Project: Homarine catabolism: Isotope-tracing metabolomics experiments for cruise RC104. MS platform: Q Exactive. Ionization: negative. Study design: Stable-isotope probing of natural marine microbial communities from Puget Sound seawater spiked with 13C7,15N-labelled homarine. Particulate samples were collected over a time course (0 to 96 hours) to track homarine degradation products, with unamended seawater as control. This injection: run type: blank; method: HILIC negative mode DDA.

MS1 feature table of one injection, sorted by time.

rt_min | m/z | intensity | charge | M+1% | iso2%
9.91 | 332.8825 | 2.0e4 | - | - | -
9.91 | 113.0343 | 1.7e4 | - | - | -
9.91 | 76.9867 | 1.5e4 | - | - | -
9.91 | 150.0298 | 1.3e4 | - | - | -
9.91 | 248.9729 | 1.2e4 | - | - | -
9.93 | 358.8555 | 2.1e4 | - | - | -
9.93 | 312.9256 | 2.0e4 | - | - | -
9.93 | 216.7905 | 2.0e4 | - | - | -
9.93 | 196.8330 | 1.4e4 | - | - | -
9.95 | 164.8378 | 4.7e4 | - | - | -
9.95 | 212.0184 | 2.5e4 | - | - | -
9.95 | 208.7888 | 2.1e4 | - | - | -
9.95 | 212.1231 | 1.6e4 | - | - | -
9.95 | 189.8572 | 1.6e4 | - | - | -
9.97 | 205.9001 | 1.0e5 | - | - | -
9.97 | 162.8397 | 5.9e4 | - | - | -
9.97 | 66.0084 | 2.6e4 | - | - | -
9.97 | 80.9201 | 2.3e4 | - | - | -
9.97 | 109.0758 | 1.8e4 | - | - | -
9.97 | 154.0863 | 1.7e4 | - | - | -
9.97 | 260.9800 | 1.7e4 | - | - | -
9.97 | 132.0291 | 1.7e4 | - | - | -
9.97 | 184.0620 | 1.6e4 | - | - | -
9.97 | 161.9017 | 1.3e4 | - | - | -
9.99 | 126.9023 | 4.9e4 | - | - | -
9.99 | 376.8659 | 2.2e4 | - | - | -
9.99 | 121.9428 | 1.4e4 | - | - | -
9.99 | 268.9757 | 1.3e4 | - | - | -
10.01 | 118.8893 | 3.4e4 | - | - | -
10.01 | 159.0666 | 3.4e4 | - | - | -
10.01 | 174.9456 | 3.1e4 | - | - | -
10.01 | 206.7913 | 2.0e4 | - | - | -
10.01 | 179.8415 | 1.9e4 | - | - | -
10.01 | 143.9120 | 1.8e4 | - | - | -
10.01 | 242.1031 | 1.8e4 | - | - | -
10.01 | 258.9820 | 1.6e4 | - | - | -
10.01 | 94.0034 | 1.5e4 | - | - | -
10.01 | 173.8415 | 1.4e4 | - | - | -
10.01 | 84.0190 | 1.3e4 | - | - | -
10.03 | 140.8713 | 8.2e4 | - | - | -
10.03 | 258.9208 | 3.9e4 | - | - | -
10.03 | 210.9310 | 3.6e4 | - | - | -
10.03 | 98.9726 | 3.2e4 | - | - | -
10.03 | 217.0292 | 2.8e4 | - | - | -
10.03 | 116.8914 | 2.6e4 | - | - | -
10.03 | 178.8329 | 1.9e4 | - | - | -
10.03 | 104.0241 | 1.8e4 | - | - | -
10.03 | 138.0185 | 1.4e4 | - | - | -
10.03 | 187.0617 | 1.3e4 | - | - | -
10.04 | 332.9156 | 3.2e4 | - | - | -
10.04 | 188.0919 | 3.0e4 | - | - | -
10.04 | 155.0009 | 2.3e4 | - | - | -
10.04 | 141.9134 | 1.8e4 | - | - | -
10.04 | 374.8679 | 1.6e4 | - | - | -
10.04 | 178.8579 | 1.3e4 | - | - | -
10.06 | 172.8407 | 8.5e4 | - | - | -
10.06 | 215.0320 | 6.5e4 | - | - | -
10.06 | 172.9477 | 2.7e4 | - | - | -
10.06 | 188.8183 | 2.2e4 | - | - | -
10.06 | 159.9524 | 2.1e4 | - | - | -
10.06 | 280.0696 | 1.7e4 | - | - | -
10.06 | 76.9576 | 1.7e4 | - | - | -
10.06 | 202.0726 | 1.5e4 | - | - | -
10.08 | 114.8943 | 1.0e5 | - | - | -
10.08 | 312.9080 | 6.9e4 | 1 | 26 | 46
10.08 | 330.9186 | 6.7e4 | - | - | -
10.08 | 61.0168 | 3.6e4 | - | - | -
10.08 | 190.8160 | 2.2e4 | - | - | -
10.08 | 96.9838 | 1.9e4 | - | - | -
10.08 | 173.0822 | 1.2e4 | - | - | -
10.10 | 214.0807 | 1.0e5 | - | - | -
10.10 | 116.8923 | 9.8e4 | - | - | -
10.10 | 158.9079 | 8.3e4 | - | - | -
10.10 | 187.0967 | 3.0e4 | - | - | -
10.10 | 152.8826 | 2.5e4 | - | - | -
10.10 | 329.9222 | 1.9e4 | - | - | -
10.10 | 209.9335 | 1.3e4 | - | - | -
10.13 | 61.0361 | 3.8e4 | - | - | -
10.13 | 61.9980 | 3.1e4 | - | - | -
10.13 | 138.8590 | 3.0e4 | - | - | -
10.13 | 161.9503 | 2.1e4 | - | - | -
10.13 | 174.8278 | 1.6e4 | - | - | -
10.13 | 232.9241 | 1.6e4 | - | - | -
10.13 | 125.8989 | 1.2e4 | - | - | -
10.15 | 98.9726 | 5.0e4 | - | - | -
10.15 | 119.9457 | 2.8e4 | - | - | -
10.15 | 311.9118 | 2.0e4 | - | - | -
10.15 | 331.9185 | 1.9e4 | - | - | -
10.15 | 160.9049 | 1.5e4 | - | - | -
10.15 | 278.0727 | 1.5e4 | - | - | -
10.15 | 172.8311 | 1.4e4 | - | - | -
10.16 | 95.9748 | 4.9e4 | - | - | -
10.16 | 171.8297 | 3.8e4 | - | - | -
10.16 | 146.0349 | 1.7e4 | - | - | -
10.16 | 196.0641 | 1.7e4 | - | - | -
10.16 | 137.9438 | 1.6e4 | - | - | -
10.16 | 194.8353 | 1.4e4 | - | - | -
10.16 | 180.0658 | 1.3e4 | - | - | -
10.16 | 223.0284 | 1.3e4 | - | - | -
10.19 | 166.8321 | 3.6e4 | - | - | -
10.19 | 96.9588 | 3.3e4 | - | - | -
10.19 | 286.9117 | 1.5e4 | - | - | -
10.19 | 118.9504 | 1.4e4 | - | - | -
10.19 | 61.0027 | 1.3e4 | - | - | -
10.21 | 346.8908 | 3.3e4 | - | - | -
10.21 | 256.9938 | 1.7e4 | - | - | -
10.23 | 116.0026 | 6.4e4 | - | - | -
10.23 | 276.9314 | 1.4e4 | - | - | -
10.25 | 211.2787 | 3.3e4 | - | - | -
10.25 | 61.0156 | 1.7e4 | - | - | -
10.25 | 202.8276 | 1.6e4 | - | - | -
10.25 | 154.8797 | 1.2e4 | - | - | -
10.27 | 212.0543 | 5.8e4 | - | - | -
10.27 | 96.9622 | 3.3e4 | - | - | -
10.27 | 254.9382 | 2.1e4 | - | - | -
10.27 | 132.9531 | 1.5e4 | - | - | -
10.27 | 96.7223 | 1.3e4 | - | - | -
10.28 | 134.8824 | 5.1e4 | - | - | -
10.28 | 184.0064 | 2.8e4 | - | - | -
10.28 | 212.1326 | 1.9e4 | - | - | -
10.28 | 348.8877 | 1.3e4 | - | - | -
10.31 | 246.0568 | 5.8e4 | - | - | -
10.33 | 98.9726 | 6.0e4 | - | - | -
10.34 | 131.0351 | 4.7e4 | - | - | -
10.34 | 175.0616 | 2.0e4 | - | - | -
10.34 | 162.0662 | 2.0e4 | - | - | -
10.34 | 177.0772 | 1.9e4 | - | - | -
10.34 | 90.0084 | 1.8e4 | - | - | -
10.34 | 144.0556 | 1.7e4 | - | - | -
10.34 | 116.0241 | 1.6e4 | - | - | -
10.34 | 120.0190 | 1.2e4 | - | - | -
10.34 | 123.0187 | 1.2e4 | - | - | -
10.37 | 180.8586 | 2.0e4 | - | - | -
10.39 | 145.0509 | 6.9e4 | - | - | -
10.39 | 115.0388 | 1.9e4 | - | - | -
10.41 | 107.0431 | 4.5e4 | - | - | -
10.41 | 123.9480 | 1.7e4 | - | - | -
10.44 | 125.0344 | 1.8e4 | - | - | -
10.44 | 108.0554 | 1.5e4 | - | - | -
10.50 | 183.9507 | 1.3e4 | - | - | -
10.53 | 125.9451 | 3.6e4 | - | - | -
10.53 | 61.9902 | 2.0e4 | - | - | -
10.53 | 143.0338 | 1.5e4 | - | - | -
10.53 | 174.8276 | 1.4e4 | - | - | -
10.55 | 112.9843 | 8.4e4 | - | - | -
10.55 | 116.0026 | 7.8e4 | - | - | -
10.55 | 172.0273 | 1.4e4 | - | - | -
10.57 | 87.0074 | 4.4e4 | - | - | -
10.57 | 123.9480 | 3.7e4 | - | - | -
10.57 | 286.8797 | 3.1e4 | - | - | -
10.57 | 195.9753 | 3.1e4 | - | - | -
10.57 | 193.9782 | 2.3e4 | - | - | -
10.59 | 61.1149 | 6.4e4 | - | - | -
10.59 | 65.0132 | 5.3e4 | - | - | -
10.59 | 144.9688 | 3.5e4 | - | - | -
10.59 | 157.0508 | 2.8e4 | - | - | -
10.59 | 106.9214 | 2.4e4 | - | - | -
10.59 | 152.0455 | 1.8e4 | - | - | -
10.59 | 212.0174 | 1.6e4 | - | - | -
10.59 | 93.0081 | 1.5e4 | - | - | -
10.61 | 117.9997 | 5.2e4 | - | - | -
10.63 | 131.0337 | 4.2e4 | - | - | -
10.63 | 224.0066 | 1.5e4 | - | - | -
10.66 | 148.8627 | 8.8e4 | - | - | -
10.66 | 89.9683 | 8.2e4 | - | - | -
10.66 | 217.0478 | 2.8e4 | - | - | -
10.66 | 169.0061 | 1.2e4 | - | - | -
10.68 | 142.9717 | 9.0e4 | - | - | -
10.68 | 196.0641 | 1.9e4 | - | - | -
10.68 | 197.9723 | 1.7e4 | - | - | -
10.68 | 91.9654 | 1.6e4 | - | - | -
10.70 | 140.9747 | 7.1e4 | - | - | -
10.70 | 105.0180 | 4.4e4 | - | - | -
10.70 | 145.0494 | 2.6e4 | - | - | -
10.70 | 108.9185 | 2.5e4 | - | - | -
10.70 | 173.0809 | 2.2e4 | - | - | -
10.70 | 172.0064 | 1.7e4 | - | - | -
10.72 | 63.9912 | 5.7e4 | - | - | -
10.72 | 130.9561 | 3.1e4 | - | - | -
10.72 | 212.1322 | 1.7e4 | - | - | -
10.74 | 61.0364 | 1.7e4 | - | - | -
10.74 | 95.9844 | 1.2e4 | - | - | -
10.76 | 130.0497 | 3.9e4 | - | - | -
10.76 | 119.9967 | 1.2e4 | - | - | -
10.79 | 96.9510 | 2.6e4 | - | - | -
10.79 | 127.9422 | 1.4e4 | - | - | -
10.79 | 100.0390 | 1.2e4 | - | - | -
10.81 | 61.0007 | 9.9e4 | - | - | -
10.81 | 62.9840 | 3.0e4 | - | - | -
10.81 | 112.9980 | 2.5e4 | - | - | -
10.81 | 96.9864 | 2.2e4 | - | - | -
10.83 | 135.0287 | 2.3e4 | - | - | -
10.83 | 197.9572 | 1.6e4 | - | - | -
10.83 | 328.1681 | 1.4e4 | - | - | -
10.83 | 154.0168 | 1.4e4 | - | - | -
10.83 | 171.0032 | 1.3e4 | - | - | -
10.85 | 198.9536 | 5.9e4 | - | - | -
10.85 | 252.9412 | 4.4e4 | - | - | -
10.85 | 100.9697 | 4.4e4 | - | - | -
10.85 | 110.8977 | 4.2e4 | - | - | -
10.88 | 200.9997 | 3.7e4 | - | - | -
10.88 | 125.0344 | 2.3e4 | - | - | -
10.88 | 72.9918 | 1.2e4 | - | - | -
10.90 | 277.0926 | 3.1e4 | - | - | -
10.90 | 138.0661 | 1.7e4 | - | - | -
10.90 | 100.0026 | 1.5e4 | - | - | -
10.92 | 96.7223 | 1.9e4 | - | - | -
10.94 | 116.0340 | 3.7e4 | - | - | -
10.94 | 102.0183 | 3.1e4 | - | - | -
10.94 | 96.9592 | 2.6e4 | - | - | -
10.94 | 174.8275 | 1.6e4 | - | - | -
10.94 | 208.9019 | 1.4e4 | - | - | -
10.94 | 132.0290 | 1.4e4 | - | - | -
10.97 | 157.0096 | 9.5e4 | - | - | -
10.97 | 184.0065 | 4.8e4 | - | - | -
10.97 | 129.0909 | 1.7e4 | - | - | -
10.97 | 305.0876 | 1.6e4 | - | - | -
10.97 | 114.9004 | 1.3e4 | - | - | -
10.98 | 97.2155 | 2.1e4 | - | - | -
10.98 | 61.1154 | 1.4e4 | - | - | -
10.98 | 248.9728 | 1.2e4 | - | - | -
11.01 | 145.0509 | 8.1e4 | - | - | -
11.01 | 120.0555 | 5.8e4 | - | - | -
11.01 | 131.0351 | 5.3e4 | - | - | -
11.01 | 148.0505 | 5.3e4 | - | - | -
11.01 | 133.0507 | 5.3e4 | - | - | -
11.01 | 157.0508 | 4.7e4 | - | - | -
11.01 | 175.0615 | 3.2e4 | - | - | -
11.01 | 159.0667 | 3.0e4 | - | - | -
11.01 | 93.0081 | 2.9e4 | - | - | -
11.01 | 107.0238 | 2.9e4 | - | - | -
11.01 | 199.0040 | 2.4e4 | - | - | -
11.01 | 140.0453 | 2.1e4 | - | - | -
11.01 | 288.8768 | 2.1e4 | - | - | -
11.01 | 152.0455 | 2.0e4 | - | - | -
11.01 | 150.8595 | 2.0e4 | - | - | -
11.01 | 90.0084 | 1.9e4 | - | - | -
11.01 | 162.0663 | 1.8e4 | - | - | -
11.01 | 121.0395 | 1.7e4 | - | - | -
11.03 | 134.0348 | 4.7e4 | - | - | -
11.03 | 122.0347 | 4.5e4 | - | - | -
11.03 | 119.0337 | 2.4e4 | - | - | -
11.03 | 65.9972 | 1.8e4 | - | - | -
11.03 | 116.0241 | 1.6e4 | - | - | -
11.03 | 96.9531 | 1.4e4 | - | - | -
11.05 | 96.9507 | 2.9e4 | - | - | -
11.05 | 96.9586 | 2.0e4 | - | - | -
11.05 | 98.9475 | 1.5e4 | - | - | -
11.05 | 103.0023 | 1.4e4 | - | - | -
11.05 | 187.0967 | 1.3e4 | - | - | -
11.05 | 61.0090 | 1.3e4 | - | - | -
11.07 | 61.0361 | 2.7e4 | - | - | -
11.07 | 174.8274 | 2.3e4 | - | - | -
11.07 | 132.8990 | 1.8e4 | - | - | -
11.07 | 138.0298 | 1.6e4 | - | - | -
11.10 | 108.9006 | 4.9e4 | - | - | -
11.10 | 65.0132 | 4.6e4 | - | - | -
11.10 | 172.0274 | 1.9e4 | - | - | -
11.12 | 117.9997 | 7.7e4 | - | - | -
11.12 | 160.8426 | 4.8e4 | - | - | -
11.12 | 256.7667 | 1.8e4 | - | - | -
11.12 | 119.9967 | 1.7e4 | - | - | -
11.12 | 138.0185 | 1.3e4 | - | - | -
11.12 | 170.9127 | 1.3e4 | - | - | -
11.12 | 257.9244 | 1.2e4 | - | - | -
11.14 | 116.0026 | 8.0e4 | - | - | -
11.14 | 71.0125 | 3.7e4 | - | - | -
11.14 | 96.9863 | 2.5e4 | - | - | -
11.14 | 96.7222 | 2.0e4 | - | - | -
11.14 | 76.9576 | 1.7e4 | - | - | -
11.14 | 93.0163 | 1.6e4 | - | - | -
11.14 | 150.8594 | 1.3e4 | - | - | -
11.14 | 227.9008 | 1.2e4 | - | - | -
11.16 | 96.9588 | 2.9e4 | - | - | -
11.16 | 264.7808 | 1.8e4 | - | - | -
11.16 | 331.9186 | 1.7e4 | - | - | -
11.18 | 96.9208 | 1.1e5 | - | - | -
11.18 | 179.0551 | 4.8e4 | - | - | -
11.18 | 204.8246 | 3.4e4 | - | - | -
11.18 | 206.8217 | 2.2e4 | - | - | -
11.18 | 197.0377 | 1.8e4 | - | - | -
11.18 | 97.9727 | 1.6e4 | - | - | -
11.18 | 178.8575 | 1.5e4 | - | - | -
11.18 | 190.8441 | 1.4e4 | - | - | -
11.18 | 137.8906 | 1.4e4 | - | - | -
11.20 | 137.0345 | 2.1e4 | - | - | -
11.20 | 65.9972 | 1.9e4 | - | - | -
11.20 | 199.0349 | 1.5e4 | - | - | -
11.22 | 168.8352 | 6.5e4 | - | - | -
11.22 | 166.8339 | 6.1e4 | - | - | -
11.22 | 171.8297 | 3.8e4 | - | - | -
11.22 | 135.8936 | 3.5e4 | - | - | -
11.22 | 188.8470 | 3.4e4 | - | - | -
11.22 | 61.9980 | 2.8e4 | - | - | -
11.22 | 202.8276 | 2.8e4 | - | - | -
11.22 | 262.7838 | 2.1e4 | - | - | -
11.22 | 137.9438 | 1.9e4 | - | - | -
11.22 | 136.8796 | 1.5e4 | - | - | -
11.22 | 276.9314 | 1.2e4 | - | - | -
11.24 | 92.9586 | 9.3e4 | - | - | -
11.24 | 208.9340 | 6.9e4 | - | - | -
11.24 | 118.0497 | 3.7e4 | - | - | -
11.24 | 150.8856 | 2.8e4 | - | - | -
11.24 | 171.8877 | 2.0e4 | - | - | -
11.24 | 280.0698 | 2.0e4 | - | - | -
11.24 | 311.9117 | 1.7e4 | - | - | -
11.26 | 136.8905 | 8.2e4 | - | - | -
11.26 | 312.9081 | 6.0e4 | 1 | 24 | 49
11.26 | 330.9186 | 5.4e4 | - | - | -
11.26 | 161.8413 | 5.1e4 | - | - | -
11.26 | 215.0320 | 3.9e4 | - | - | -
11.26 | 172.8311 | 2.6e4 | - | - | -
11.26 | 293.0651 | 2.3e4 | - | - | -
11.26 | 173.8281 | 2.3e4 | - | - | -
11.26 | 332.9157 | 2.2e4 | - | - | -
11.26 | 242.7862 | 2.1e4 | - | - | -
11.26 | 150.8599 | 2.1e4 | - | - | -
11.26 | 232.9241 | 1.9e4 | - | - | -
11.26 | 254.9968 | 1.8e4 | - | - | -
11.26 | 61.0256 | 1.6e4 | - | - | -
11.26 | 186.8499 | 1.5e4 | - | - | -
11.26 | 61.0200 | 1.5e4 | - | - | -
11.26 | 96.9530 | 1.4e4 | - | - | -
11.28 | 128.9980 | 7.2e4 | - | - | -
11.28 | 166.8357 | 6.0e4 | - | - | -
11.28 | 118.0399 | 4.8e4 | - | - | -
11.28 | 163.0616 | 4.3e4 | - | - | -
11.28 | 152.8826 | 3.9e4 | - | - | -
11.28 | 186.0777 | 3.1e4 | - | - | -
11.28 | 225.0254 | 3.1e4 | - | - | -
11.28 | 210.9310 | 3.1e4 | - | - | -
11.28 | 168.8311 | 3.0e4 | - | - | -
11.28 | 256.9937 | 2.0e4 | - | - | -
11.28 | 224.8114 | 2.0e4 | - | - | -
11.28 | 177.0773 | 1.7e4 | - | - | -
11.28 | 154.8797 | 1.7e4 | - | - | -
11.28 | 172.0619 | 1.7e4 | - | - | -
11.28 | 138.0297 | 1.6e4 | - | - | -
11.28 | 246.8062 | 1.4e4 | - | - | -
11.31 | 172.8292 | 8.0e4 | - | - | -
11.31 | 186.9238 | 6.2e4 | - | - | -
11.31 | 136.8606 | 4.9e4 | - | - | -
11.31 | 223.0284 | 3.0e4 | - | - | -
11.31 | 114.9190 | 2.3e4 | - | - | -
11.31 | 61.0139 | 1.7e4 | - | - | -
11.31 | 146.0712 | 1.7e4 | - | - | -
11.31 | 93.9594 | 1.6e4 | - | - | -
11.31 | 186.8817 | 1.6e4 | - | - | -
11.31 | 154.0862 | 1.3e4 | - | - | -
11.32 | 201.8013 | 8.8e4 | - | - | -
11.32 | 158.8457 | 8.0e4 | - | - | -
11.32 | 153.8675 | 4.7e4 | - | - | -
11.32 | 110.9332 | 4.5e4 | - | - | -
11.32 | 128.0340 | 4.2e4 | - | - | -
11.32 | 155.8646 | 3.3e4 | - | - | -
11.32 | 172.8415 | 3.2e4 | - | - | -
11.32 | 174.8386 | 3.1e4 | - | - | -
11.32 | 61.0160 | 2.2e4 | - | - | -
11.32 | 186.8903 | 2.2e4 | - | - | -
11.32 | 168.9155 | 2.1e4 | - | - | -
11.32 | 186.8584 | 2.1e4 | - | - | -
11.32 | 168.8837 | 2.0e4 | - | - | -
11.32 | 173.8848 | 1.9e4 | - | - | -
11.32 | 188.8789 | 1.8e4 | - | - | -
11.32 | 176.8252 | 1.5e4 | - | - | -
11.32 | 204.8567 | 1.2e4 | - | - | -
11.34 | 171.8310 | 6.0e4 | - | - | -
11.34 | 193.8148 | 4.0e4 | - | - | -
11.34 | 177.8439 | 2.6e4 | - | - | -
11.34 | 184.8933 | 2.5e4 | - | - | -
11.34 | 248.9729 | 1.7e4 | - | - | -
11.36 | 119.9457 | 1.0e5 | - | - | -
11.36 | 129.0181 | 8.7e4 | - | - | -
11.36 | 187.8602 | 6.2e4 | - | - | -
11.36 | 166.9270 | 5.5e4 | - | - | -
11.36 | 122.0347 | 5.5e4 | - | - | -
11.36 | 121.0507 | 4.6e4 | - | - | -
11.36 | 121.9428 | 3.9e4 | - | - | -
11.36 | 174.8281 | 3.9e4 | - | - | -
11.36 | 150.0662 | 3.8e4 | - | - | -
11.36 | 147.0665 | 3.5e4 | - | - | -
11.36 | 159.0667 | 3.4e4 | - | - | -
11.36 | 189.8572 | 3.2e4 | - | - | -
11.36 | 174.9083 | 2.8e4 | - | - | -
11.36 | 198.0780 | 2.8e4 | - | - | -
11.36 | 132.9512 | 2.3e4 | - | - | -
11.36 | 150.9493 | 2.0e4 | - | - | -
11.36 | 133.0395 | 1.8e4 | - | - | -
11.36 | 284.2674 | 1.7e4 | - | - | -
11.36 | 160.0506 | 1.7e4 | - | - | -
11.36 | 168.9242 | 1.3e4 | - | - | -
11.36 | 189.0771 | 1.3e4 | - | - | -
11.38 | 206.9200 | 1.9e4 | - | - | -
11.38 | 182.9048 | 1.7e4 | - | - | -
11.40 | 85.0282 | 4.3e4 | - | - | -
11.42 | 94.9629 | 3.1e4 | - | - | -
11.42 | 212.0187 | 2.4e4 | - | - | -
11.45 | 101.0231 | 2.1e4 | - | - | -
11.45 | 178.8144 | 2.0e4 | - | - | -
11.45 | 147.0289 | 1.7e4 | - | - | -
